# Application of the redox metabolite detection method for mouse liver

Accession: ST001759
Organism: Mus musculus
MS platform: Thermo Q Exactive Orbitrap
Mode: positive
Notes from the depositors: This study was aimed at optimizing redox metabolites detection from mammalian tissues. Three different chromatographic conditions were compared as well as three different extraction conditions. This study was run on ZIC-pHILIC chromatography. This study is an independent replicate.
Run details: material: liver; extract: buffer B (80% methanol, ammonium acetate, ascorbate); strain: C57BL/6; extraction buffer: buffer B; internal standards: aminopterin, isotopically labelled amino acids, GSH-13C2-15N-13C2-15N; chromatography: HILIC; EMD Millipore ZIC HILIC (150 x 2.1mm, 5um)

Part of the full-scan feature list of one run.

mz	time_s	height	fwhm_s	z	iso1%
126.091	449	2.4e4	30	-	-
334.338	449	2.3e4	14	-	-
425.287	449	2.2e4	14	-	-
189.123	451	1.5e5	17	-	-
210.089	451	1.4e5	15	-	-
174.085	451	1.2e5	17	-	-
145.100	451	8.9e4	20	-	-
96.957	451	4.0e4	20	-	-
136.950	451	4.0e4	39	-	-
509.324	451	3.3e4	53	-	-
130.068	451	3.2e4	14	-	-
118.065	451	3.1e4	62	-	-
211.105	451	2.9e4	11	-	-
181.122	451	2.7e4	48	-	-
336.105	451	2.3e4	14	-	-
197.975	452	3.0e4	17	-	-
439.382	452	2.4e4	20	-	-
180.102	452	2.3e4	12	-	-
236.014	454	9.4e4	20	-	-
152.071	454	5.0e4	20	-	-
162.929	454	4.9e4	29	-	-
268.893	454	2.7e4	17	-	-
191.105	454	2.5e4	12	-	-
294.122	454	2.1e4	9	-	-
169.086	454	2.0e4	9	-	-
218.113	455	1.3e5	21	-	-
115.123	455	1.2e5	69	-	-
493.408	455	4.5e4	142	-	-
186.944	455	3.7e4	24	-	-
601.523	455	2.5e4	30	-	-
444.405	455	2.5e4	17	-	-
230.175	455	2.3e4	17	-	-
202.922	457	8.2e4	27	-	-
127.076	457	3.8e4	60	-	-
278.269	457	3.1e4	72	-	-
242.284	457	2.6e4	20	-	-
142.086	457	2.4e4	63	-	-
277.237	457	1.9e4	12	-	-
139.018	458	1.2e5	106	-	-
262.129	458	3.1e4	20	-	-
91.054	458	2.1e4	23	-	-
218.988	460	5.3e4	14	-	-
118.123	460	5.0e4	30	-	-
445.120	460	2.3e4	20	-	-
234.981	462	5.4e4	14	-	-
88.112	462	2.6e4	14	-	-
124.041	462	2.3e4	17	-	-
355.117	462	2.3e4	12	-	-
251.070	462	2.0e4	12	-	-
122.081	463	1.8e5	18	-	-
132.102	463	1.6e5	20	-	-
276.144	463	1.1e5	15	-	-
212.999	463	9.4e4	14	-	-
520.436	463	4.8e4	134	-	-
140.959	463	3.9e4	18	-	-
163.054	463	3.4e4	51	-	-
806.568	463	3.2e4	17	-	-
240.969	463	3.1e4	9	-	-
247.227	463	2.9e4	11	-	-
177.157	465	5.6e4	21	-	-
128.071	465	3.8e4	87	-	-
306.155	465	3.2e4	14	-	-
177.091	465	2.9e4	32	-	-
123.081	465	2.6e4	92	-	-
96.044	465	2.3e4	21	-	-
144.066	466	1.3e5	24	-	-
270.958	466	9.5e4	12	-	-
229.154	466	6.7e4	17	-	-
366.132	466	4.3e4	15	-	-
156.150	466	3.8e4	32	-	-
116.107	466	2.8e4	9	-	-
404.236	466	2.7e4	26	-	-
162.119	468	1.2e5	8	-	-
80.948	468	6.9e4	15	-	-
377.203	468	5.9e4	11	-	-
354.126	468	5.3e4	17	-	-
244.191	468	5.2e4	36	-	-
272.955	468	3.4e4	11	-	-
319.284	468	3.2e4	41	-	-
187.133	468	2.1e4	6	-	-
332.145	469	1.4e5	15	-	-
371.113	469	9.9e4	18	-	-
296.925	469	4.9e4	11	-	-
452.394	469	3.0e4	44	-	-
180.160	469	2.9e4	95	-	-
183.102	469	2.8e4	12	-	-
185.117	469	2.6e4	24	-	-
341.397	469	2.6e4	27	-	-
197.154	469	2.4e4	21	-	-
82.945	469	2.4e4	8	-	-
190.144	471	7.3e4	20	-	-
304.139	471	5.7e4	17	-	-
261.108	471	4.1e4	14	-	-
179.156	471	3.6e4	21	-	-
125.096	471	3.5e4	142	-	-
273.976	471	3.5e4	9	-	-
172.141	471	3.3e4	81	-	-
236.059	471	3.0e4	42	-	-
240.964	471	2.8e4	8	-	-
193.159	471	2.6e4	12	-	-
220.178	471	2.5e4	27	-	-
183.162	472	1.3e5	30	-	-
162.124	472	7.4e4	10	-	-
238.967	472	6.9e4	27	-	-
141.139	472	6.9e4	36	-	-
288.144	472	5.7e4	23	-	-
129.139	472	2.7e4	14	-	-
371.018	474	1.1e5	14	-	-
244.129	474	7.5e4	13	-	-
260.074	474	6.9e4	17	-	-
173.092	474	6.2e4	20	-	-
162.099	474	6.0e4	14	-	-
162.095	474	5.7e4	20	-	-
162.126	474	5.4e4	13	-	-
198.113	474	4.6e4	56	-	-
143.107	474	4.5e4	99	-	-
419.160	474	3.8e4	27	-	-
288.203	474	3.3e4	12	-	-
140.126	474	3.3e4	27	-	-
173.118	474	2.7e4	12	-	-
162.122	475	1.2e5	16	-	-
177.140	475	8.9e4	12	-	-
162.057	475	8.8e4	20	-	-
185.159	475	5.3e4	30	-	-
185.056	475	3.3e4	9	-	-
305.303	475	2.6e4	30	-	-
372.319	475	2.4e4	17	-	-
243.109	477	1.8e5	20	-	-
307.095	477	1.5e5	13	-	-
332.170	477	1.2e5	18	-	-
162.167	477	1.1e5	13	-	-
203.066	477	9.1e4	15	-	-
102.091	477	8.5e4	24	-	-
349.036	477	7.2e4	12	-	-
257.044	477	5.1e4	26	-	-
416.555	477	4.6e4	9	-	-
376.197	477	3.7e4	9	-	-
118.065	477	3.6e4	32	-	-
340.268	477	2.8e4	36	-	-
354.285	477	2.8e4	38	-	-
258.044	477	2.7e4	12	-	-
336.105	477	2.4e4	24	-	-
497.047	478	1.5e5	18	-	-
832.114	478	1.0e5	12	-	-
216.018	478	1.0e5	23	-	-
174.992	478	5.6e4	32	-	-
854.094	478	5.5e4	16	-	-
424.543	478	5.2e4	9	-	-
162.087	478	4.9e4	10	-	-
298.094	478	4.9e4	18	-	-
352.153	478	4.7e4	13	-	-
126.103	478	4.4e4	51	-	-
232.170	478	4.2e4	96	-	-
233.175	478	4.1e4	151	-	-
405.570	478	3.7e4	13	-	-
122.027	478	3.5e4	13	-	-
550.217	478	3.3e4	29	-	-
332.005	478	3.2e4	115	-	-
759.571	478	3.1e4	13	-	-
127.075	478	3.0e4	13	-	-
759.220	478	2.6e4	13	-	-
358.201	478	2.4e4	23	-	-
200.103	478	2.3e4	15	-	-
137.046	478	2.3e4	7	-	-
352.055	480	1.1e5	17	-	-
162.059	480	8.4e4	9	-	-
396.986	480	8.0e4	21	-	-
161.130	480	4.2e4	9	-	-
96.044	480	4.0e4	23	-	-
289.139	480	3.5e4	10	-	-
112.076	480	3.4e4	27	-	-
229.118	480	3.4e4	26	-	-
236.113	480	3.2e4	42	-	-
332.999	480	3.2e4	71	-	-
251.070	480	3.1e4	11	-	-
685.202	480	2.8e4	23	-	-
317.033	481	1.7e5	18	-	-
295.051	481	9.7e4	17	-	-
475.052	481	8.2e4	20	-	-
320.170	481	8.0e4	13	-	-
443.001	481	5.0e4	20	-	-
380.112	481	4.6e4	12	-	-
183.102	481	4.2e4	42	-	-
347.013	481	3.7e4	7	-	-
170.129	481	3.7e4	65	-	-
153.127	481	3.4e4	63	-	-
82.014	481	3.3e4	32	-	-
172.067	481	3.2e4	12	-	-
134.027	481	3.0e4	9	-	-
183.149	483	1.7e5	38	-	-
311.028	483	1.6e5	17	-	-
491.029	483	1.5e5	20	-	-
284.982	483	1.4e5	24	-	-
196.982	483	1.2e5	24	-	-
274.187	483	1.1e5	20	-	-
166.053	483	9.4e4	12	-	-
596.217	483	7.7e4	17	-	-
263.000	483	7.4e4	15	-	-
162.102	483	7.2e4	23	-	-
303.049	483	6.6e4	12	-	-
429.092	483	6.1e4	15	-	-
160.126	483	6.1e4	13	-	-
649.048	483	6.0e4	17	-	-
203.103	483	5.5e4	15	-	-
423.084	483	4.7e4	10	-	-
325.031	483	4.5e4	13	-	-
447.051	483	4.3e4	9	-	-
141.091	483	4.3e4	123	-	-
477.398	483	3.8e4	102	-	-
656.581	483	3.7e4	23	-	-
469.048	483	3.3e4	17	-	-
633.070	483	3.0e4	15	-	-
555.005	483	2.8e4	15	-	-
208.133	483	2.5e4	29	-	-
169.086	483	2.4e4	12	-	-
190.119	484	8.6e4	17	-	-
162.998	484	7.7e4	26	-	-
355.001	484	6.3e4	20	-	-
213.064	484	5.1e4	17	-	-
167.107	484	4.8e4	126	-	-
283.985	484	4.7e4	24	-	-
398.983	484	3.5e4	15	-	-
156.102	484	3.2e4	42	-	-
103.131	484	3.1e4	32	-	-
226.097	484	2.9e4	57	-	-
580.322	484	2.7e4	48	-	-
338.342	484	2.1e4	12	-	-
173.021	486	3.2e4	12	-	-
318.034	486	3.1e4	9	-	-
200.040	486	2.9e4	14	-	-
302.087	487	1.2e5	18	-	-
203.139	487	4.5e4	14	-	-
172.097	487	3.7e4	143	-	-
217.107	487	3.1e4	24	-	-
193.002	487	3.1e4	20	-	-
173.154	487	2.9e4	30	-	-
111.092	489	1.7e5	6	-	-
136.062	489	1.6e5	30	-	-
334.186	489	1.3e5	14	-	-
138.055	489	1.0e5	6	-	-
226.080	489	8.0e4	21	-	-
291.021	489	7.9e4	15	-	-
155.118	489	7.2e4	38	-	-
166.086	489	7.1e4	12	-	-
189.087	489	6.9e4	6	-	-
127.050	489	6.6e4	17	-	-
167.154	489	6.3e4	32	-	-
185.092	489	6.1e4	8	-	-
169.134	489	4.1e4	65	-	-
275.123	489	4.1e4	18	-	-
138.091	489	3.5e4	48	-	-
129.102	489	3.5e4	33	-	-
170.165	489	3.4e4	21	-	-
168.077	489	3.2e4	17	-	-
160.097	489	3.2e4	18	-	-
182.165	489	2.9e4	24	-	-
182.081	489	2.6e4	11	-	-
177.113	489	2.5e4	15	-	-
172.141	489	2.3e4	9	-	-
119.086	490	1.2e5	72	-	-
132.077	490	6.1e4	15	-	-
342.131	490	3.6e4	17	-	-
361.034	490	3.0e4	8	-	-
135.081	490	2.1e4	14	-	-
131.082	492	1.7e5	18	-	-
177.141	492	1.0e5	29	-	-
246.181	492	4.0e4	12	-	-
125.107	492	3.8e4	83	-	-
408.368	492	3.7e4	87	-	-
275.258	492	3.3e4	23	-	-
168.138	492	3.2e4	57	-	-
240.033	492	3.2e4	8	-	-
202.990	493	7.9e4	17	-	-
203.015	493	5.4e4	15	-	-
105.074	493	4.0e4	20	-	-
256.010	493	3.9e4	14	-	-
139.018	495	1.2e5	51	-	-
618.058	495	1.1e5	14	-	-
277.089	495	5.5e4	21	-	-
854.157	495	5.2e4	14	-	-
142.969	495	3.9e4	14	-	-
141.051	496	6.2e4	53	-	-
640.040	496	4.6e4	11	-	-
426.210	496	2.7e4	12	-	-
177.141	498	1.0e5	29	-	-
143.040	498	4.7e4	118	-	-
136.950	498	2.7e4	9	-	-
127.112	498	2.1e4	18	-	-
275.069	499	1.2e5	14	-	-
177.156	499	8.5e4	44	-	-
272.113	499	6.1e4	12	-	-
202.922	499	5.7e4	15	-	-
423.191	499	5.4e4	12	-	-
118.082	499	4.6e4	17	-	-
118.083	499	4.6e4	11	-	-
190.050	499	3.8e4	36	-	-
162.929	499	3.2e4	11	-	-
99.055	499	3.2e4	11	-	-
74.080	499	2.7e4	53	-	-
535.265	499	2.7e4	8	-	-
384.253	499	2.7e4	12	-	-
388.057	499	2.6e4	8	-	-
200.201	499	2.5e4	11	-	-
269.211	499	2.4e4	12	-	-
339.264	501	1.3e5	148	1	23
144.927	501	7.7e4	17	-	-
394.065	501	7.6e4	14	-	-
130.050	501	5.3e4	23	-	-
357.213	501	3.7e4	21	-	-
96.957	501	3.1e4	8	-	-
448.350	501	2.6e4	21	-	-
159.157	501	2.5e4	18	-	-
178.107	502	6.5e4	20	-	-
416.047	502	6.5e4	12	-	-
82.065	502	3.3e4	21	-	-
125.038	502	3.0e4	18	-	-
193.159	502	2.6e4	14	-	-
247.227	502	2.5e4	12	-	-
344.088	504	8.2e4	14	-	-
154.134	504	4.9e4	87	-	-
291.155	504	3.6e4	12	-	-
270.217	504	3.1e4	35	-	-
168.946	504	3.0e4	11	-	-
238.180	504	2.9e4	20	-	-
550.218	504	2.8e4	9	-	-
154.086	504	2.7e4	12	-	-
577.414	504	2.5e4	6	-	-
123.080	504	2.4e4	8	-	-
288.253	504	2.1e4	8	-	-
186.160	505	7.5e4	50	-	-
400.132	505	5.6e4	14	-	-
234.918	505	4.5e4	12	-	-
222.005	505	4.4e4	14	-	-
366.070	505	3.0e4	11	-	-
280.105	505	2.9e4	27	-	-
378.150	507	1.2e5	14	-	-
220.971	507	4.1e4	11	-	-
168.123	507	3.0e4	12	-	-
180.159	507	2.9e4	26	-	-
406.985	507	2.6e4	6	-	-
436.304	507	2.6e4	21	-	-
180.978	508	1.2e5	17	-	-
202.960	508	5.6e4	12	-	-
188.129	508	2.6e4	24	-	-
406.132	510	1.2e5	23	-	-
186.149	510	4.1e4	45	-	-
157.170	510	3.8e4	154	-	-
118.068	510	3.2e4	41	-	-
136.076	510	2.4e4	18	-	-
241.129	511	1.0e5	17	-	-
202.069	511	8.6e4	23	-	-
316.188	511	6.3e4	35	-	-
200.023	511	5.0e4	24	-	-
471.105	511	4.9e4	48	-	-
165.001	511	4.9e4	24	-	-
116.107	511	3.2e4	38	-	-
464.144	511	3.0e4	18	-	-
685.203	511	2.8e4	21	-	-
148.097	513	3.8e4	21	-	-
174.087	514	1.2e5	24	-	-
176.128	514	7.3e4	15	-	-
557.247	514	6.9e4	26	-	-
127.075	514	3.2e4	27	-	-
99.080	514	3.0e4	47	-	-
280.162	514	2.9e4	36	-	-
381.297	514	2.8e4	17	-	-
177.156	516	1.0e5	18	-	-
310.113	516	8.8e4	15	-	-
332.095	516	8.6e4	17	-	-
193.095	516	7.6e4	28	-	-
457.158	516	6.4e4	24	-	-
263.011	516	6.3e4	15	-	-
298.096	516	6.0e4	16	-	-
413.266	516	5.1e4	27	-	-
274.092	516	4.6e4	15	-	-
395.277	516	4.0e4	14	-	-
399.098	517	1.5e5	15	1	23
459.070	517	9.9e4	13	-	-
216.066	517	9.7e4	27	-	-
522.385	517	7.9e4	30	-	-
286.139	517	6.5e4	18	-	-
193.082	517	5.1e4	13	-	-
537.356	517	5.0e4	24	-	-
397.065	517	4.3e4	15	-	-
169.122	517	4.2e4	59	-	-
509.323	517	3.9e4	18	-	-
208.191	517	3.8e4	149	-	-
177.091	517	3.6e4	18	-	-
141.999	517	3.5e4	15	-	-
275.005	517	3.4e4	12	-	-
247.140	517	3.0e4	6	-	-
431.071	519	1.6e5	12	-	-
156.069	519	1.3e5	10	-	-
453.053	519	8.9e4	12	-	-
233.149	519	8.4e4	13	-	-
269.116	519	7.8e4	15	-	-
384.119	519	7.1e4	22	-	-
203.061	519	6.1e4	12	-	-
301.074	519	5.9e4	27	-	-
323.021	519	5.8e4	13	-	-
